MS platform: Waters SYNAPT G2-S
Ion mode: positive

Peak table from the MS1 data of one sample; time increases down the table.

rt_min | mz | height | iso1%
6.65 | 501.198 | 1.6e3 | -
6.65 | 249.148 | 1.5e3 | -
6.71 | 215.106 | 2.9e3 | -
6.71 | 231.138 | 2.8e3 | -
6.71 | 411.201 | 2.6e3 | -
6.71 | 429.209 | 2.0e3 | -
6.71 | 393.189 | 1.7e3 | -
6.71 | 551.280 | 1.7e3 | -
6.71 | 191.143 | 1.6e3 | -
6.71 | 553.259 | 1.4e3 | -
6.71 | 509.236 | 1.2e3 | -
6.71 | 121.065 | 1.1e3 | -
6.71 | 327.161 | 1.0e3 | -
6.71 | 367.209 | 9.6e2 | -
6.71 | 547.360 | 9.3e2 | -
6.71 | 287.163 | 9.0e2 | -
6.77 | 360.217 | 3.0e3 | -
6.77 | 539.282 | 2.9e3 | -
6.77 | 149.133 | 2.7e3 | -
6.77 | 273.148 | 2.5e3 | -
6.77 | 498.173 | 2.4e3 | -
6.77 | 173.133 | 2.3e3 | -
6.77 | 301.216 | 2.1e3 | -
6.77 | 275.201 | 2.0e3 | -
6.77 | 249.185 | 1.7e3 | -
6.77 | 307.188 | 1.5e3 | -
6.77 | 461.178 | 1.4e3 | -
6.77 | 543.311 | 1.3e3 | -
6.77 | 407.205 | 1.2e3 | -
6.77 | 207.138 | 1.2e3 | -
6.77 | 307.152 | 9.9e2 | -
6.77 | 523.252 | 8.7e2 | -
6.85 | 118.066 | 2.9e3 | -
6.85 | 521.270 | 2.5e3 | -
6.85 | 463.193 | 2.5e3 | -
6.85 | 384.274 | 2.4e3 | -
6.85 | 193.123 | 2.3e3 | -
6.85 | 151.076 | 2.3e3 | -
6.85 | 531.258 | 2.1e3 | -
6.85 | 375.214 | 1.8e3 | -
6.85 | 291.158 | 1.7e3 | -
6.85 | 315.179 | 1.4e3 | -
6.85 | 261.185 | 1.2e3 | -
6.85 | 166.085 | 9.9e2 | -
6.85 | 395.206 | 9.6e2 | -
6.85 | 269.227 | 9.5e2 | -
6.91 | 413.266 | 2.9e3 | 33
6.91 | 169.103 | 2.7e3 | -
6.91 | 321.204 | 2.3e3 | -
6.91 | 265.179 | 2.2e3 | -
6.91 | 561.340 | 2.2e3 | -
6.91 | 425.213 | 1.6e3 | -
6.91 | 303.195 | 1.5e3 | -
6.91 | 347.183 | 1.3e3 | -
6.91 | 361.200 | 1.3e3 | -
6.91 | 536.253 | 1.1e3 | -
6.91 | 541.296 | 8.7e2 | -
6.91 | 417.225 | 7.0e2 | -
6.99 | 283.242 | 2.9e3 | -
6.99 | 339.268 | 2.4e3 | -
6.99 | 457.181 | 2.0e3 | -
6.99 | 324.121 | 1.1e3 | -
6.99 | 337.200 | 1.0e3 | -
6.99 | 493.241 | 9.3e2 | -
6.99 | 383.204 | 7.0e2 | -
7.05 | 409.221 | 2.8e3 | -
7.05 | 277.216 | 2.6e3 | -
7.05 | 251.201 | 2.6e3 | -
7.05 | 533.235 | 2.5e3 | -
7.05 | 427.232 | 2.1e3 | -
7.05 | 455.226 | 1.8e3 | -
7.05 | 309.205 | 1.8e3 | -
7.05 | 377.229 | 1.8e3 | -
7.05 | 549.340 | 1.2e3 | -
7.05 | 335.221 | 1.2e3 | -
7.05 | 501.209 | 9.8e2 | -
7.05 | 291.194 | 7.8e2 | -
7.13 | 609.362 | 2.8e3 | -
7.13 | 263.201 | 2.8e3 | -
7.13 | 215.180 | 1.5e3 | -
7.13 | 291.231 | 1.1e3 | -
7.13 | 351.178 | 1.0e3 | -
7.13 | 335.184 | 9.9e2 | -
7.13 | 359.220 | 6.3e2 | -
7.13 | 363.213 | 5.0e2 | -
7.19 | 379.245 | 2.2e3 | -
7.19 | 487.252 | 1.8e3 | -
7.19 | 140.069 | 1.4e3 | -
7.19 | 321.243 | 1.1e3 | -
7.25 | 283.171 | 2.7e3 | -
7.25 | 467.226 | 1.8e3 | -
7.25 | 371.167 | 9.0e2 | -
7.25 | 457.241 | 7.3e2 | -
7.25 | 480.280 | 5.5e2 | -
7.25 | 313.180 | 5.2e2 | -
7.33 | 517.240 | 1.6e3 | -
7.33 | 491.259 | 1.3e3 | -
7.33 | 457.277 | 7.9e2 | -
7.33 | 477.247 | 7.6e2 | -
7.33 | 194.118 | 6.8e2 | -
7.33 | 525.301 | 5.2e2 | -
7.33 | 481.277 | 5.1e2 | -
7.39 | 267.194 | 2.4e3 | -
7.39 | 465.210 | 2.3e3 | -
7.39 | 383.168 | 1.9e3 | -
7.39 | 495.255 | 1.4e3 | -
7.39 | 297.185 | 1.0e3 | -
7.39 | 551.223 | 9.7e2 | -
7.39 | 331.153 | 6.6e2 | -
7.39 | 345.203 | 6.3e2 | -
7.39 | 293.211 | 5.8e2 | -
7.39 | 209.155 | 5.3e2 | -
7.46 | 271.188 | 2.9e3 | -
7.46 | 487.284 | 2.6e3 | -
7.46 | 557.325 | 2.5e3 | -
7.46 | 469.240 | 2.1e3 | 22
7.46 | 504.275 | 1.2e3 | -
7.46 | 315.172 | 1.2e3 | -
7.46 | 305.175 | 5.4e2 | -
7.46 | 526.259 | 5.0e2 | -
7.46 | 527.247 | 4.4e2 | -
7.46 | 509.269 | 3.7e2 | -
7.46 | 195.087 | 2.8e2 | -
7.52 | 519.256 | 2.1e3 | -
7.52 | 303.233 | 1.5e3 | -
7.52 | 257.192 | 6.3e2 | -
7.52 | 281.172 | 5.6e2 | -
7.52 | 507.254 | 5.2e2 | -
7.52 | 421.257 | 3.6e2 | -
7.60 | 405.224 | 2.5e3 | -
7.60 | 319.224 | 5.8e2 | -
7.60 | 184.886 | 5.5e2 | -
7.60 | 157.084 | 2.1e2 | -
7.66 | 493.277 | 2.4e3 | 28
7.66 | 287.200 | 2.0e3 | -
7.66 | 537.302 | 1.0e3 | -
7.66 | 527.319 | 9.8e2 | -
7.66 | 531.254 | 8.6e2 | -
7.66 | 471.255 | 7.8e2 | -
7.66 | 171.149 | 7.6e2 | -
7.66 | 497.269 | 7.5e2 | -
7.66 | 181.073 | 5.5e2 | -
7.66 | 509.246 | 4.7e2 | -
7.66 | 275.163 | 4.6e2 | -
7.66 | 116.973 | 4.4e2 | -
7.66 | 205.122 | 3.6e2 | -
7.72 | 273.092 | 3.5e2 | -
7.72 | 343.186 | 3.2e2 | -
7.72 | 309.205 | 2.4e2 | -
7.72 | 195.122 | 1.6e2 | -
7.80 | 269.223 | 1.7e3 | -
7.80 | 505.277 | 1.4e3 | -
7.80 | 277.177 | 5.8e2 | -
7.80 | 535.286 | 5.5e2 | -
7.80 | 317.120 | 5.4e2 | -
7.80 | 507.291 | 5.3e2 | -
7.80 | 280.097 | 3.0e2 | -
7.85 | 350.255 | 2.2e3 | 34
7.85 | 443.201 | 1.6e3 | -
7.85 | 137.965 | 3.9e2 | -
7.85 | 135.118 | 2.6e2 | -
7.85 | 125.963 | 1.9e2 | -
7.93 | 191.180 | 1.6e3 | -
7.93 | 259.166 | 1.5e3 | -
7.93 | 447.234 | 5.9e2 | -
7.93 | 213.110 | 3.9e2 | -
7.93 | 195.090 | 2.6e2 | -
7.93 | 466.291 | 2.6e2 | -
7.93 | 114.981 | 1.9e2 | -
7.99 | 215.890 | 4.6e2 | -
7.99 | 365.229 | 3.7e2 | -
7.99 | 116.963 | 2.9e2 | -
7.99 | 141.936 | 2.6e2 | -
7.99 | 125.973 | 2.3e2 | -
7.99 | 327.195 | 2.2e2 | -
7.99 | 303.193 | 2.2e2 | -
8.07 | 329.230 | 2.4e3 | -
8.07 | 149.061 | 8.7e2 | -
8.07 | 140.961 | 2.2e2 | -
8.07 | 217.886 | 1.9e2 | -
8.13 | 141.984 | 2.9e3 | 13
8.13 | 337.236 | 2.8e3 | -
8.13 | 307.188 | 1.8e3 | -
8.13 | 100.511 | 1.0e3 | -
8.13 | 119.090 | 3.5e2 | -
8.13 | 167.987 | 3.4e2 | -
8.13 | 283.224 | 2.7e2 | -
8.13 | 245.151 | 2.2e2 | -
8.18 | 143.960 | 8.7e2 | -
8.18 | 351.213 | 6.9e2 | -
8.18 | 145.955 | 5.9e2 | -
8.18 | 112.967 | 3.9e2 | -
8.18 | 100.015 | 2.3e2 | -
8.18 | 148.113 | 1.6e2 | -
8.26 | 367.244 | 1.8e3 | -
8.26 | 283.188 | 4.6e2 | -
8.26 | 166.098 | 1.7e2 | -
8.26 | 146.982 | 1.5e2 | -
8.32 | 241.177 | 2.1e3 | -
8.32 | 295.226 | 4.2e2 | -
